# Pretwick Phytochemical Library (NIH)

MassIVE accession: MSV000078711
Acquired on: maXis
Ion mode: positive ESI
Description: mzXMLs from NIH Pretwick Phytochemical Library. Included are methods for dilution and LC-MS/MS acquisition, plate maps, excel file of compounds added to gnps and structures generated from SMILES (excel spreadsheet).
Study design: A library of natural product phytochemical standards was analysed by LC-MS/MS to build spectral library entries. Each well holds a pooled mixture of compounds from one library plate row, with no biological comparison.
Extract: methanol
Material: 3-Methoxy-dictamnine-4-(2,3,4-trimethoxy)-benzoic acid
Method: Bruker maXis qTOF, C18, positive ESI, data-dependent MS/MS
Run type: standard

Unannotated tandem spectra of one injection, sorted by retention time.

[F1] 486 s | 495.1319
102.1260  79,
103.1301  79,
108.0752  89,
109.0831  98,
171.0581  92,
172.1166  100,
172.9793  96,
204.0933  85,
226.9577  87,
276.7944  83,
357.1567  79,
489.0855  81,
493.3024  89,
493.3360  89

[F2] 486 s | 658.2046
200.1423  30,
201.1262  35,
219.1426  36,
228.1381  35,
229.1245  46,
246.1482  77,
274.1451  64,
292.1547  85,
310.1679  70,
486.2845  68,
546.3098  47,
598.4100  100,
599.4202  49,
600.4389  27

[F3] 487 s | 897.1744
107.0503  36,
149.0603  28,
163.1111  100,
205.1235  19,
219.1765  18,
415.1843  23,
416.2191  13,
483.2796  13,
563.2354  77,
564.2260  36,
619.2874  46,
675.3537  38,
676.3661  20,
711.2894  13

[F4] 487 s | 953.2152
107.0503  33,
149.0619  26,
163.1123  63,
205.1255  28,
415.1766  31,
457.1773  15,
471.2396  15,
563.2279  100,
564.2263  32,
619.2927  44,
675.3559  64,
676.3523  27,
731.4227  36,
732.4253  30

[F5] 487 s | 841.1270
107.0491  100,
163.1094  55,
231.0992  33,
267.1188  31,
295.1759  29,
296.1992  28,
415.1712  29,
563.2302  64,
564.2201  28,
619.3018  36,
620.2927  39,
675.3820  30,
731.4733  34,
783.5705  42

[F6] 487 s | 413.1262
147.1792  34,
157.0134  27,
167.0317  36,
171.0113  37,
189.0175  28,
190.0172  36,
204.0449  27,
246.9657  25,
274.0265  32,
301.1409  100,
302.1386  77,
367.2739  36,
372.1494  24,
411.3297  36

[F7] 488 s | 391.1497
107.0143  7,
121.0337  8,
137.8851  10,
149.0243  100,
150.0260  10,
152.9992  4,
167.0291  12,
213.0986  9,
226.0322  10,
227.1017  10,
279.1557  10,
289.8318  8,
296.3225  9,
379.2088  8

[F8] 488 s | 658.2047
228.1362  74,
229.1260  46,
246.1492  60,
256.1338  46,
274.1410  62,
275.1456  26,
292.1505  100,
293.1574  30,
314.1345  34,
426.2602  26,
486.2790  66,
487.2783  30,
598.4108  87,
599.4076  44

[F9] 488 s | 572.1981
175.1123  33,
202.1227  67,
220.1326  26,
248.1261  68,
249.1356  31,
266.1359  100,
288.1158  51,
348.1450  23,
400.2438  57,
401.2566  29,
460.2671  86,
461.2703  28,
512.3710  61,
513.3734  34

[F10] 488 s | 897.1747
107.0516  86,
149.0616  38,
159.0826  25,
163.1122  66,
164.1161  43,
205.1200  37,
415.1825  57,
563.2286  100,
564.2170  41,
619.2809  57,
620.2898  38,
621.3156  22,
675.3617  52,
676.3601  54

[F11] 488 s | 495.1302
121.0717  71,
124.0816  90,
149.9033  45,
165.0876  88,
186.9664  10,
242.2963  67,
376.3654  100,
387.8539  10,
493.2140  61,
493.3123  67,
493.3953  73

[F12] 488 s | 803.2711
226.9457  38,
301.1392  40,
310.3465  45,
348.1643  46,
360.2250  35,
413.2696  100,
432.3173  45,
436.2076  38,
447.2843  35,
458.3507  35,
475.1063  40,
627.3699  35,
799.6268  42,
801.6509  40

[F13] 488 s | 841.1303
147.8948  31,
163.1082  47,
219.1716  76,
306.2160  31,
379.2359  31,
449.9401  34,
483.1789  31,
563.2258  100,
564.2192  60,
565.4215  31,
619.2782  45,
621.2880  40,
762.6218  32,
784.6008  30

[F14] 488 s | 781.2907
107.0537  30,
189.0124  17,
224.0646  17,
279.1547  16,
343.1357  17,
351.2273  19,
391.2798  83,
392.2842  29,
413.2629  100,
414.2671  20,
415.1722  16,
777.5434  25,
778.5502  46,
779.0663  20

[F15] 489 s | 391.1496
134.9608  25,
138.1540  16,
148.9982  17,
149.0253  100,
174.9903  22,
187.8588  16,
256.1386  20,
279.1470  26,
303.1589  17,
319.8073  15,
327.3361  17,
335.1712  15,
349.1864  21,
389.2589  20

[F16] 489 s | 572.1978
174.1306  11,
202.1228  60,
220.1349  12,
230.1162  20,
248.1281  100,
266.1400  53,
267.1429  13,
317.1715  17,
348.1415  21,
400.2453  43,
460.2672  68,
461.2667  14,
512.3727  47,
513.3733  15

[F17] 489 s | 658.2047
145.1005  27,
228.1370  47,
246.1485  42,
247.1284  33,
256.1331  35,
274.1385  25,
292.1525  100,
310.1664  28,
374.1622  36,
426.2579  40,
486.2872  52,
547.3177  26,
598.4053  66,
599.4014  66

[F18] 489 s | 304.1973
172.0344  9,
212.2396  75,
217.0684  96,
219.2732  49,
259.1288  100,
269.0710  9,
275.9607  36,
288.2517  72

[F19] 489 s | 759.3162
175.1378  8,
210.8126  9,
280.1523  7,
289.1387  7,
391.2797  100,
391.4606  8,
392.2844  24,
393.2902  10,
434.2273  8,
574.3473  8,
589.3545  8,
750.1802  7,
757.0426  8,
757.5172  20

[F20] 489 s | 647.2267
137.0102  35,
151.0288  37,
156.0150  36,
189.1157  36,
213.0639  36,
277.1754  43,
281.1425  38,
371.1596  52,
391.2842  47,
475.3147  35,
535.3232  100,
537.3325  55,
574.8769  38,
617.6968  36

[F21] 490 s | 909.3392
358.2485  64,
359.2060  71,
415.2292  66,
466.5600  66,
478.3222  66,
495.9630  50,
540.7818  56,
551.1663  54,
552.7561  59,
573.3937  100,
639.0494  63,
735.5016  57,
903.1114  53,
905.9786  57

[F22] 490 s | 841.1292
107.0508  75,
149.0615  79,
201.0906  62,
205.1220  43,
217.1065  56,
219.1750  44,
226.9728  33,
289.0971  34,
563.2286  100,
564.2383  40,
572.3876  34,
619.2809  61,
620.2931  68,
675.3576  41

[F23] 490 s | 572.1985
174.1257  18,
175.1118  36,
202.1224  45,
220.1337  16,
248.1286  100,
249.1315  16,
266.1379  46,
288.1209  27,
317.1701  18,
348.1386  16,
400.2463  62,
401.2508  16,
460.2647  44,
512.3719  38

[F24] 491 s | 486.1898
116.0529  22,
155.0668  28,
248.1244  29,
262.1067  69,
284.7347  29,
322.1178  33,
362.0899  24,
374.2301  100,
375.2303  34,
401.2634  25,
425.3316  25,
438.3596  26,
460.3473  23,
484.4137  24

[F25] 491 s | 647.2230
122.9911  33,
203.1533  44,
211.0595  100,
254.1485  35,
282.1379  35,
350.2509  37,
362.2035  34,
391.2812  52,
435.1032  38,
474.3156  39,
535.3119  58,
561.4089  49,
588.4265  35,
645.4792  80

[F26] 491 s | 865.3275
95.0486  72,
153.0928  100,
199.0973  84,
209.0103  72,
211.0207  72,
231.0691  80,
275.0951  74,
299.0595  70,
312.1338  77,
334.2718  80,
357.0629  84,
470.4026  69,
789.7189  72,
862.5916  92

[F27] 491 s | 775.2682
98.9788  45,
132.9819  44,
265.0661  80,
266.0726  78,
267.0811  68,
277.2151  43,
279.1538  45,
279.1771  51,
335.2125  100,
415.3022  41,
601.5103  41,
607.3553  64,
663.4120  57,
772.4891  43

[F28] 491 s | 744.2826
177.0910  20,
187.0731  22,
205.0870  72,
223.0997  22,
233.0787  68,
251.0920  100,
269.1027  64,
305.1688  25,
460.2725  24,
575.3458  44,
684.5115  22,
685.5217  22,
687.4766  41,
742.5160  36

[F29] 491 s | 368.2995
96.8577  78,
106.0776  65,
127.0456  68,
179.8576  100,
212.2019  32,
226.0682  55,
233.0854  68,
246.1564  58,
259.1096  47,
262.7134  93,
284.9934  63,
292.8179  57,
320.1561  53,
324.3220  38

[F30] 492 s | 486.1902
116.0550  7,
177.0896  7,
262.1045  17,
263.1047  7,
276.7381  7,
284.7783  7,
287.8631  8,
365.2400  7,
374.0947  8,
374.2315  100,
375.2325  20,
376.2275  7,
391.3936  7,
484.3434  9

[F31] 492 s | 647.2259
121.0112  36,
155.0036  44,
155.0345  36,
173.0081  37,
173.1155  40,
183.0694  39,
211.0591  59,
474.2910  39,
497.4709  36,
535.2960  71,
535.3270  100,
537.3320  44,
588.4256  63,
642.5104  37

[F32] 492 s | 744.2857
177.0858  24,
187.0751  48,
189.0923  31,
205.0838  84,
233.0808  36,
251.0891  72,
269.1003  100,
351.1155  24,
403.2101  30,
515.3333  28,
572.3875  27,
684.5010  32,
687.4875  37,
742.5128  48

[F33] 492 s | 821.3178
114.0228  78,
191.0309  82,
194.1381  87,
196.8290  73,
280.1522  85,
323.1616  73,
324.2573  75,
465.4256  85,
532.3909  76,
533.0524  75,
678.1545  76,
698.1295  78,
762.7153  89,
819.6277  100

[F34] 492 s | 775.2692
133.0714  56,
147.1189  58,
265.0783  62,
267.0957  61,
269.0905  74,
279.1537  56,
505.3011  70,
533.3052  66,
536.3153  64,
551.2766  77,
591.3370  57,
664.4194  78,
772.4919  90,
773.3662  100

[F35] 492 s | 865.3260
194.9848  45,
257.0951  52,
283.2689  52,
284.1237  56,
293.0949  54,
299.0601  75,
355.0818  53,
359.0375  68,
367.1138  46,
406.2663  58,
456.9287  44,
479.3499  53,
862.5757  100,
863.5775  56

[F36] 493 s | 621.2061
107.0452  52,
203.1419  56,
215.1169  67,
219.1742  100,
305.1616  53,
411.1591  67,
457.2010  57,
492.5822  63,
507.3701  58,
510.2793  65,
577.3322  54,
578.3512  56,
613.0803  54,
619.4079  78

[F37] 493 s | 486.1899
123.1147  17,
125.8974  16,
166.1456  17,
218.1606  16,
230.9360  15,
236.2134  20,
244.0997  15,
262.1041  47,
265.0542  14,
352.3773  15,
374.2318  100,
375.2417  42,
474.0356  17,
484.3787  15

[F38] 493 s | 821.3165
199.1029  56,
285.1513  44,
304.8732  47,
315.2005  44,
327.1669  44,
346.7917  47,
392.2762  56,
486.3538  100,
533.3605  44,
609.4146  42,
658.4135  50,
781.8357  54,
813.8103  57,
818.4897  43

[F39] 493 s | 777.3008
203.0767  28,
223.0856  32,
267.0877  41,
335.2171  29,
421.1440  28,
437.3059  28,
551.3719  45,
608.5747  30,
663.4041  41,
717.5360  49,
735.4585  28,
737.7056  30,
743.4794  28,
775.5241  100

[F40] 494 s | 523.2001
109.1019  87,
131.0747  49,
184.8836  62,
207.0755  75,
283.2623  69,
293.1688  80,
367.2665  58,
369.2181  65,
378.1981  64,
424.4496  71,
434.2605  87,
521.1267  76,
521.3040  100,
521.3903  80

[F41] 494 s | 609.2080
162.1321  100,
170.0860  70,
184.9079  70,
218.1253  60,
249.0878  60,
262.1620  58,
276.1525  64,
284.2700  78,
285.0068  58,
305.1443  55,
310.3034  76,
322.1607  55,
433.3775  84,
592.6350  58

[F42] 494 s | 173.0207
118.0749  73,
128.0436  53,
130.9904  74,
143.0603  89,
145.0777  82,
156.0818  100,
156.1567  15,
157.0908  71,
159.0922  79,
160.1211  26

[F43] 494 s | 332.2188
120.0904  29,
135.8454  35,
227.0598  44,
240.2673  100,
241.0712  7,
241.2731  67,
274.0869  36,
303.0936  29,
304.0883  24,
320.1241  34,
330.1147  44

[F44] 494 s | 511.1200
146.8632  68,
153.0559  95,
153.1298  88,
171.8348  62,
172.1113  75,
180.0979  68,
217.1065  93,
371.1481  63,
384.0106  100,
414.2443  77,
438.3054  93,
477.2607  72,
508.5052  67,
509.5604  85

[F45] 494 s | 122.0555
106.0651  100,
107.0761  49,
107.8643  8,
108.9460  6

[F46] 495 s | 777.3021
151.1511  37,
173.0814  47,
184.8889  38,
203.0707  44,
267.0887  37,
268.1053  47,
283.0947  47,
335.2111  42,
630.6394  39,
663.4150  75,
717.5117  49,
719.4905  40,
772.7850  38,
775.5318  100

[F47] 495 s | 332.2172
129.9809  35,
190.0748  25,
192.0914  24,
206.0913  33,
232.0775  70,
240.2697  100,
244.0810  39,
247.0970  32,
274.0772  70,
277.0858  46,
288.0657  37,
302.0958  40,
304.8626  14,
317.0737  80

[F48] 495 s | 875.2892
231.1066  36,
259.0956  61,
266.1341  30,
277.1039  61,
277.1268  30,
305.1017  72,
323.1145  100,
502.3269  61,
815.5759  35,
816.5682  31,
871.4017  34,
872.4158  48,
872.5978  32,
873.4055  38

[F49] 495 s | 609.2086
162.0915  63,
217.1249  100,
242.9536  54,
277.1686  58,
280.1422  60,
282.2797  60,
283.2613  92,
322.1641  54,
336.1794  100,
434.3183  67,
441.2242  59,
452.4724  62,
545.3594  58,
606.4233  68

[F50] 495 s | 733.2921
117.0864  34,
163.1110  73,
164.1145  59,
165.1081  40,
193.1411  35,
205.1295  42,
255.0980  34,
407.2015  37,
539.3292  42,
697.8296  39,
730.5372  100,
731.4150  42,
731.4492  48,
731.5223  56

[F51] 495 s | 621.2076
129.9990  34,
188.1125  36,
220.1788  40,
250.1096  34,
340.2586  34,
340.3592  34,
393.1476  34,
507.3163  33,
544.8297  42,
578.7005  34,
618.4791  40,
618.9139  66,
619.3936  60,
619.4263  100

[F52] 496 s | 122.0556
106.0633  67,
107.0740  100,
120.0786  24

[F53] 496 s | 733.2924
163.1118  91,
222.1620  76,
223.1302  69,
239.1067  53,
250.1317  57,
296.7750  55,
312.1338  57,
337.2221  62,
379.2670  61,
389.2585  53,
510.8955  58,
666.5865  58,
730.5209  67,
731.3973  100

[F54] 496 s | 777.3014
108.0153  24,
177.9382  26,
183.0668  23,
194.0883  27,
219.9516  27,
233.9217  28,
267.0878  34,
382.3781  23,
664.4117  40,
665.3920  24,
701.4781  24,
718.5322  42,
773.5435  24,
775.5334  100

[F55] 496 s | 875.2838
231.1045  56,
241.0877  43,
259.0965  70,
277.1078  47,
305.0997  59,
323.1082  88,
588.3294  41,
703.4398  44,
815.5759  43,
871.4113  51,
872.4200  100,
872.6257  84,
873.4172  51,
873.6305  87

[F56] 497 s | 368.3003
100.1167  52,
105.8932  50,
147.1914  34,
233.1005  38,
235.0310  22,
268.0761  39,
282.2816  41,
298.7119  16,
322.2249  47,
324.3219  100,
325.3263  34,
343.9843  26

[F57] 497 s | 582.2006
100.0390  35,
131.0313  33,
158.9663  100,
225.1176  34,
228.1918  36,
243.9380  32,
249.1475  34,
343.1247  52,
470.2299  31,
539.4358  30,
548.3616  31,
553.8937  31,
561.7061  32,
579.0407  36

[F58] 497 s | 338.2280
97.0665  47,
97.1033  31,
100.0745  48,
107.0861  60,
109.1031  92,
111.0810  47,
111.1156  37,
114.0908  100,
121.1025  44,
123.1180  40,
128.1092  41,
135.1176  67,
149.1314  46,
153.1274  29

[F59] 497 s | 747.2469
205.0865  28,
233.0797  29,
251.0913  67,
269.1045  59,
403.2066  18,
460.2664  19,
573.3970  18,
687.4811  35,
693.3443  17,
709.3766  100,
710.3788  61,
711.3815  22,
744.5404  47,
745.5333  33

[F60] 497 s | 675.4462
125.0933  13,
128.1059  18,
135.1161  21,
139.1140  12,
142.1211  12,
149.1305  12,
191.1767  13,
240.2311  11,
268.2628  18,
303.3057  33,
304.3037  21,
321.3141  37,
338.3405  100,
339.3444  41
